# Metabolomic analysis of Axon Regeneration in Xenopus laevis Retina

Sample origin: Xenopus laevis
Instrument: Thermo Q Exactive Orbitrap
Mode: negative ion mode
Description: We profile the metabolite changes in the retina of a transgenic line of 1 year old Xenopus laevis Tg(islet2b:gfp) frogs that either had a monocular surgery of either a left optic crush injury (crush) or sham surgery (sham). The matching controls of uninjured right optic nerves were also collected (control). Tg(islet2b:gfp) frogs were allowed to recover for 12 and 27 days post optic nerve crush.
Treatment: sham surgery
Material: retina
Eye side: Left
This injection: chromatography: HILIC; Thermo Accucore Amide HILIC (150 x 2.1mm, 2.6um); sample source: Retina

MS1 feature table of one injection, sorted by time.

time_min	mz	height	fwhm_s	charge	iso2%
3.85	146.0450	5.0e4	8	-	-
3.87	187.9282	2.8e5	14	-	-
3.87	214.8797	1.8e5	8	-	-
3.87	194.9238	1.7e5	8	-	-
3.87	249.9419	1.6e5	14	-	-
3.87	144.9424	1.3e5	6	-	-
3.87	152.9246	1.3e5	17	-	-
3.87	789.4950	1.1e5	7	-	-
3.87	498.7845	9.5e4	9	-	-
3.87	143.9380	9.0e4	9	-	-
3.87	207.9182	6.0e4	12	-	-
3.88	188.9326	4.4e5	13	-	-
3.88	307.9609	3.9e5	5	-	-
3.88	180.8990	3.6e5	14	-	-
3.88	260.1406	3.2e5	5	-	-
3.88	125.8980	3.0e5	8	-	-
3.88	142.8957	3.0e5	6	-	-
3.88	231.9315	3.0e5	10	-	-
3.88	345.1835	2.7e5	5	-	-
3.88	139.8960	2.5e5	6	-	-
3.88	156.0558	2.3e5	7	-	-
3.88	336.8592	1.6e5	8	-	-
3.88	230.7662	1.6e5	10	-	-
3.88	145.9408	1.6e5	8	-	-
3.88	232.7637	1.5e5	6	-	-
3.88	191.9284	1.5e5	12	-	-
3.88	312.7316	1.5e5	9	-	-
3.88	267.7484	1.5e5	3	-	-
3.88	144.8939	1.4e5	6	-	-
3.88	127.8962	1.3e5	8	-	-
3.88	182.8961	1.3e5	14	-	-
3.88	144.8927	1.2e5	8	-	-
3.88	233.9306	1.1e5	4	-	-
3.88	179.8619	1.1e5	12	-	-
3.88	229.7907	1.1e5	7	-	-
3.88	234.7614	1.0e5	10	-	-
3.88	141.8930	8.0e4	10	-	-
3.88	422.2305	7.9e4	10	-	-
3.88	87.7238	7.8e4	6	-	-
3.88	258.9160	7.8e4	10	-	-
3.88	216.8767	6.3e4	9	-	-
3.88	180.8117	5.8e4	7	-	-
3.88	187.8390	5.1e4	6	-	-
3.90	177.8648	2.5e5	15	-	-
3.90	231.8292	1.5e5	6	-	-
3.90	87.7209	9.2e4	23	-	-
3.90	287.1517	7.8e4	12	-	-
3.90	101.0231	7.8e4	24	-	-
3.90	162.0859	4.7e4	21	-	-
3.92	98.9056	1.3e5	13	-	-
3.92	108.9345	1.0e5	12	-	-
3.92	192.0508	9.3e4	8	-	-
3.92	233.8273	9.1e4	7	-	-
3.92	110.9327	8.0e4	9	-	-
3.92	245.9473	7.2e4	10	-	-
3.92	297.9592	5.9e4	18	-	-
3.94	121.0284	1.7e5	19	-	-
3.94	157.0498	5.5e4	15	-	-
3.95	116.0342	2.3e5	20	-	-
3.95	98.0235	9.0e4	23	-	-
3.97	170.8701	1.5e5	16	-	-
3.97	309.9585	1.3e5	10	-	-
3.97	172.8672	1.2e5	14	-	-
3.97	141.8942	9.0e4	9	-	-
3.97	515.7867	7.3e4	10	-	-
3.99	305.9635	4.0e5	4	-	-
3.99	391.1894	3.8e5	15	1	-
3.99	421.2271	3.4e5	9	-	-
3.99	157.8702	3.4e5	5	-	-
3.99	156.0558	2.8e5	5	-	-
3.99	148.0065	2.7e5	17	-	-
3.99	204.9437	1.9e5	4	-	-
3.99	105.9593	1.7e5	28	-	-
3.99	244.9854	1.4e5	43	-	-
3.99	180.8126	1.3e5	10	-	-
3.99	264.1356	1.3e5	10	-	-
3.99	325.1846	1.2e5	22	-	-
3.99	90.5177	1.0e5	34	-	-
3.99	789.4569	9.2e4	4	-	-
3.99	118.0135	8.5e4	17	-	-
3.99	206.0125	7.1e4	15	-	-
4.01	159.8686	2.3e5	6	-	-
4.01	90.9776	1.1e5	14	-	-
4.01	129.0183	7.5e4	17	-	-
4.02	328.1281	1.0e5	10	-	-
4.02	383.1574	9.9e4	6	-	-
4.02	386.0749	7.4e4	15	-	-
4.02	90.9723	7.2e4	23	-	-
4.04	91.0101	3.6e5	5	-	-
4.04	90.9101	1.1e5	8	-	-
4.04	127.0390	7.1e4	15	-	-
4.04	127.0139	6.6e4	19	-	-
4.06	172.0929	1.8e5	6	-	-
4.06	91.4907	9.7e4	17	-	-
4.06	178.8797	9.1e4	6	-	-
4.06	220.0995	6.5e4	9	-	-
4.08	157.8717	4.2e5	6	-	-
4.08	84.0078	3.3e5	13	-	-
4.08	90.9791	3.2e5	7	-	-
4.08	156.0558	2.9e5	7	-	-
4.08	232.1090	2.8e5	10	-	-
4.08	91.0253	2.7e5	5	-	-
4.08	209.0677	2.7e5	9	-	-
4.08	381.1604	2.6e5	16	-	-
4.08	91.0181	2.5e5	6	-	-
4.08	140.9851	2.1e5	12	-	-
4.08	196.8422	2.1e5	13	-	-
4.08	439.6844	1.6e5	6	-	-
4.08	441.6816	1.6e5	10	-	-
4.08	443.6786	1.2e5	16	-	-
4.08	91.0718	1.0e5	8	-	-
4.08	311.1690	9.3e4	22	-	-
4.08	222.0801	8.9e4	10	-	-
4.08	293.1762	8.8e4	29	-	-
4.09	128.9585	3.9e5	12	-	-
4.09	130.0135	8.8e4	24	-	-
4.11	87.7222	1.1e5	6	-	-
4.11	311.9751	8.6e4	12	-	-
4.11	137.0234	7.4e4	17	-	-
4.13	87.7193	8.4e4	7	-	-
4.13	70.6960	3.4e4	8	-	-
4.15	90.9792	3.7e5	8	-	-
4.15	182.9880	8.8e4	73	-	-
4.15	194.9882	6.9e4	24	-	-
4.16	90.9906	3.9e5	10	-	-
4.16	211.0648	1.0e5	26	-	-
4.16	163.8387	8.7e4	9	-	-
4.16	236.0959	7.5e4	10	-	-
4.18	128.9585	4.0e5	6	-	-
4.20	138.0187	7.8e4	43	-	-
4.20	192.9277	7.8e4	22	-	-
4.22	87.7131	7.3e4	6	-	-
4.23	167.8359	3.0e5	12	-	-
4.25	116.9274	2.3e5	12	-	-
4.25	261.8133	8.3e4	18	-	-
4.25	81.9769	7.2e4	17	-	-
4.27	87.7203	9.4e4	16	-	-
4.27	258.8191	7.7e4	21	-	-
4.29	157.8717	3.6e5	8	-	-
4.29	200.8050	2.3e5	5	-	-
4.29	203.7986	1.7e5	5	-	-
4.29	256.8222	1.1e5	15	-	-
4.29	220.1000	8.5e4	6	-	-
4.30	91.4905	1.1e5	12	-	-
4.30	87.7146	7.4e4	7	-	-
4.30	157.9668	5.1e4	10	-	-
4.32	169.8328	1.7e5	9	-	-
4.32	98.0235	9.8e4	9	-	-
4.32	144.9225	9.1e4	13	-	-
4.34	118.0135	9.4e4	20	-	-
4.34	231.0709	5.5e4	14	-	-
4.34	160.9754	5.3e4	9	-	-
4.34	157.0498	4.9e4	6	-	-
4.35	241.7578	4.9e4	8	-	-
4.37	186.0014	3.2e5	12	-	-
4.37	155.9696	1.3e5	10	-	-
4.37	253.8269	1.1e5	10	-	-
4.37	789.4872	9.0e4	8	-	-
4.37	119.0339	6.2e4	6	-	-
4.39	172.0914	3.5e5	6	-	-
4.39	158.9777	2.7e5	10	-	-
4.39	140.9851	2.7e5	12	-	-
4.39	158.8459	2.0e5	13	-	-
4.39	215.1380	1.9e5	9	-	-
4.39	198.8393	1.2e5	10	-	-
4.39	159.8443	9.7e4	10	-	-
4.39	192.0509	9.4e4	24	-	-
4.39	107.9846	9.2e4	17	-	-
4.39	991.7657	6.3e4	9	-	-
4.39	469.7127	4.7e4	8	-	-
4.41	161.8415	2.1e5	6	-	-
4.41	126.0298	7.8e4	19	-	-
4.44	84.9499	3.5e5	31	-	-
4.44	215.8682	3.2e5	3	-	-
4.44	143.9380	2.9e5	3	-	-
4.44	135.9700	2.9e5	5	-	-
4.44	182.8961	2.3e5	16	-	-
4.44	102.9476	2.3e5	3	-	-
4.44	197.8894	1.9e5	5	-	-
4.44	335.8623	1.9e5	6	-	-
4.44	225.8971	1.9e5	3	-	-
4.44	515.7869	1.8e5	5	-	-
4.44	160.9535	1.6e5	5	-	-
4.44	191.9232	1.5e5	5	-	-
4.44	107.9927	1.5e5	43	-	-
4.44	326.8302	1.4e5	6	-	-
4.44	126.8799	1.3e5	7	-	-
4.44	245.9473	1.1e5	5	-	-
4.44	207.9182	1.1e5	6	-	-
4.44	147.9381	9.3e4	7	-	-
4.44	338.8594	9.2e4	9	-	-
4.44	232.9317	8.6e4	6	-	-
4.44	202.9485	8.5e4	6	-	-
4.44	265.8510	7.5e4	16	-	-
4.44	141.8935	7.1e4	5	-	-
4.46	125.8992	3.4e5	4	-	-
4.46	194.9238	3.3e5	7	-	-
4.46	144.9424	2.3e5	4	-	-
4.46	125.8981	2.3e5	6	-	-
4.46	136.9088	1.8e5	8	-	-
4.46	177.8649	1.5e5	15	-	-
4.46	180.8118	9.9e4	16	-	-
4.48	87.0075	2.7e5	83	-	-
4.48	102.0184	1.8e5	22	-	-
4.48	127.8963	9.8e4	7	-	-
4.49	99.0075	1.7e5	60	-	-
4.49	127.0139	5.8e4	23	-	-
4.49	162.0859	5.1e4	9	-	-
4.51	179.8619	1.1e5	13	-	-
4.51	127.0390	4.5e4	18	-	-
4.53	91.0258	3.7e5	6	-	-
4.53	232.7639	3.3e5	7	-	-
4.53	82.9529	3.2e5	5	-	-
4.53	142.8957	3.1e5	8	-	-
4.53	91.0197	2.9e5	4	-	-
4.53	227.7933	2.8e5	6	-	-
4.53	234.7614	2.4e5	12	-	-
4.53	139.0010	2.4e5	17	-	-
4.53	91.0192	2.1e5	15	-	-
4.53	180.8130	1.9e5	10	-	-
4.53	90.9527	1.8e5	8	-	-
4.53	139.8960	1.7e5	13	-	-
4.53	187.0970	1.3e5	17	-	-
4.53	108.9345	1.2e5	10	-	-
4.53	191.0000	1.1e5	18	-	-
4.53	144.8939	1.0e5	9	-	-
4.53	112.9981	9.4e4	12	-	-
4.53	214.8797	9.3e4	13	-	-
4.53	220.1001	9.2e4	9	-	-
4.53	113.0233	9.0e4	41	-	-
4.53	144.8930	8.4e4	14	-	-
4.53	159.8778	6.4e4	13	-	-
4.53	157.0499	5.7e4	5	-	-
4.53	133.0133	4.5e4	9	-	-
4.55	103.0137	3.6e5	52	-	-
4.55	131.0340	2.5e5	8	-	-
4.55	164.1016	2.3e5	14	-	-
4.55	92.9736	1.5e5	113	-	-
4.55	191.8546	1.5e5	16	-	-
4.55	137.0234	8.6e4	26	-	-
4.55	152.9246	7.2e4	9	-	-
4.55	122.0237	5.6e4	23	-	-
4.56	117.0182	2.9e5	10	-	-
4.56	98.0235	1.1e5	9	-	-
4.56	159.0655	9.7e4	86	-	-
4.56	311.9751	9.1e4	35	-	-
4.56	87.7177	9.0e4	14	-	-
4.56	297.9592	8.7e4	13	-	-
4.56	128.9319	8.6e4	48	-	-
4.56	72.9918	7.9e4	15	-	-
4.56	115.0138	5.9e4	12	-	-
4.56	344.9794	5.4e4	7	-	-
4.58	258.9161	1.3e5	13	-	-
4.58	162.9816	1.2e5	26	-	-
4.60	178.8148	3.9e5	6	-	-
4.60	176.8167	3.0e5	14	-	-
4.60	789.4588	1.4e5	9	-	-
4.60	73.9693	7.4e4	14	-	-
4.60	174.0878	5.4e4	5	-	-
4.62	156.0559	1.8e5	8	-	-
4.62	159.8685	1.8e5	9	-	-
4.62	228.9940	1.4e5	9	-	-
4.62	224.8033	1.3e5	12	-	-
4.62	91.0896	9.7e4	51	-	-
4.62	90.9153	9.6e4	23	-	-
4.62	91.0403	7.0e4	4	-	-
4.63	305.9635	3.6e5	8	-	-
4.63	307.9610	3.4e5	6	-	-
4.63	157.8702	2.5e5	5	-	-
4.63	232.1090	2.1e5	19	-	-
4.63	309.9584	1.5e5	6	-	-
4.63	203.9468	1.3e5	9	-	-
4.63	90.9830	1.3e5	23	-	-
4.63	185.8651	7.8e4	14	-	-
4.65	145.9408	4.0e5	8	-	-
4.65	215.1381	1.7e5	7	-	-
4.65	87.7197	1.3e5	22	-	-
4.65	196.8423	1.0e5	5	-	-
4.65	91.0740	7.0e4	10	-	-
4.65	90.9240	6.0e4	6	-	-
4.67	113.9878	1.9e5	26	-	-
4.67	90.9096	1.3e5	17	-	-
4.67	87.7236	8.0e4	7	-	-
4.69	789.4995	1.2e5	8	-	-
4.69	87.7220	1.1e5	7	-	-
4.69	143.0341	7.3e4	38	-	-
4.69	131.0703	7.1e4	6	-	-
4.69	134.0715	5.6e4	14	-	-
4.69	144.0293	4.5e4	16	-	-
4.70	126.9348	1.7e5	43	-	-
4.70	121.0132	1.4e5	42	-	-
4.70	90.5176	1.2e5	40	-	-
4.70	87.7203	1.2e5	9	-	-
4.70	138.0115	8.9e4	27	-	-
4.70	162.0189	7.5e4	12	-	-
4.72	164.9266	2.2e5	7	-	-
4.72	135.0289	1.7e5	77	-	-
4.76	209.8334	2.1e5	8	-	-
4.76	87.7201	9.1e4	7	-	-
4.76	789.4721	8.6e4	6	-	-
4.76	297.9592	8.3e4	22	-	-
4.76	174.0877	6.0e4	7	-	-
4.77	159.8443	4.2e5	14	-	-
4.77	172.0835	3.6e5	6	-	-
4.77	140.9851	3.5e5	16	-	-
4.77	198.8079	3.2e5	12	-	-
4.77	163.8386	2.4e5	17	-	-
4.77	381.1604	1.8e5	5	-	-
4.77	260.8162	1.4e5	18	-	-
4.77	186.8635	1.2e5	9	-	-
4.77	90.5182	1.1e5	18	-	-
4.77	335.7969	1.1e5	13	-	-
4.77	299.8662	1.0e5	13	-	-
4.77	172.8297	9.8e4	10	-	-
4.77	119.0339	6.7e4	8	-	-
4.77	219.8551	6.2e4	10	-	-
4.77	188.9711	4.9e4	12	-	-
4.77	70.6103	4.2e4	16	-	-
4.79	169.8344	3.9e5	10	-	-
4.79	136.8906	3.5e5	8	-	-
4.79	172.0912	2.5e5	18	-	-
4.79	115.0390	1.4e5	43	-	-
4.79	170.8325	1.2e5	14	-	-
4.79	91.4909	1.1e5	12	-	-
4.79	297.8692	1.1e5	14	-	-
4.79	168.8355	8.5e4	15	-	-
4.81	132.9224	4.3e5	4	-	-
4.81	173.8284	3.6e5	9	-	-
4.81	256.8220	2.4e5	16	-	-
4.81	258.8191	1.9e5	15	-	-
4.81	200.8050	1.9e5	19	-	-
4.81	333.7999	1.2e5	14	-	-
4.81	179.9021	1.2e5	14	-	-
4.83	129.0547	3.2e5	45	-	-
4.83	261.8134	1.5e5	15	-	-
4.83	213.8795	1.5e5	19	-	-
4.83	249.9418	6.8e4	5	-	-
4.83	166.9236	6.5e4	12	-	-
4.83	195.8056	5.4e4	8	-	-
4.84	789.4366	6.2e4	14	-	-
4.86	91.4905	1.3e5	35	-	-
4.86	87.7187	1.2e5	29	-	-
4.86	98.0235	9.0e4	14	-	-
4.86	138.0115	7.4e4	5	-	-
4.88	142.9281	3.3e5	9	-	-
4.88	132.8992	2.6e5	7	-	-
4.88	150.8885	1.6e5	8	-	-
4.88	157.8618	1.2e5	8	-	-
4.88	87.7196	1.0e5	23	-	-
4.88	87.7204	9.8e4	40	-	-
4.88	128.0343	7.5e4	37	-	-
4.90	146.9209	2.1e5	9	-	-
4.90	130.0135	1.6e5	4	-	-
4.90	87.7172	8.1e4	24	-	-
4.90	215.8766	5.1e4	14	-	-
4.91	90.9525	1.4e5	24	-	-
4.91	208.9343	1.2e5	23	-	-
4.91	130.0499	6.8e4	6	-	-
4.91	119.0339	6.3e4	17	-	-
4.93	117.0546	4.7e4	4	-	-
4.95	90.9328	1.4e5	14	-	-
4.97	129.0547	3.1e5	13	-	-
4.97	91.0180	2.7e5	6	-	-
4.97	162.8417	1.1e5	19	-	-
4.98	91.0257	2.7e5	12	-	-
4.98	181.0807	9.1e4	49	-	-
5.00	91.0112	3.6e5	9	-	-
5.04	137.0235	6.9e4	21	-	-
5.04	295.7364	6.5e4	12	-	-
5.05	140.9851	2.2e5	5	-	-
5.05	164.8361	1.7e5	6	-	-
5.05	789.4845	1.1e5	25	-	-
5.05	158.9383	7.2e4	16	-	-
5.05	194.9882	5.6e4	4	-	-
5.05	215.8766	5.1e4	6	-	-
5.07	171.8598	4.2e5	6	-	-
5.07	286.0812	4.1e5	6	-	-
5.07	90.9978	4.0e5	20	-	-
5.07	82.9529	3.7e5	8	-	-
5.07	90.9793	3.4e5	7	-	-
5.07	117.9276	3.4e5	9	-	-
5.07	219.8550	3.2e5	5	-	-
5.07	131.9146	3.2e5	7	-	-
5.07	90.9865	3.1e5	10	-	-
5.07	150.8886	2.9e5	4	-	-
5.07	160.9175	2.7e5	12	-	-
5.07	318.0191	2.5e5	7	-	-
5.07	256.0496	2.4e5	6	-	-
5.07	443.6787	2.0e5	8	-	-
5.07	165.0004	1.5e5	9	-	-
5.07	133.9226	1.4e5	10	-	-
5.07	469.7127	1.3e5	8	-	-
5.07	151.8732	1.0e5	6	-	-
5.07	174.8389	1.0e5	6	-	-
5.07	177.8440	1.0e5	7	-	-
5.07	246.1248	1.0e5	7	-	-
5.07	170.8629	8.3e4	6	-	-
5.07	152.8848	8.2e4	8	-	-
5.07	992.4772	6.1e4	12	-	-
5.07	219.0904	5.8e4	6	-	-
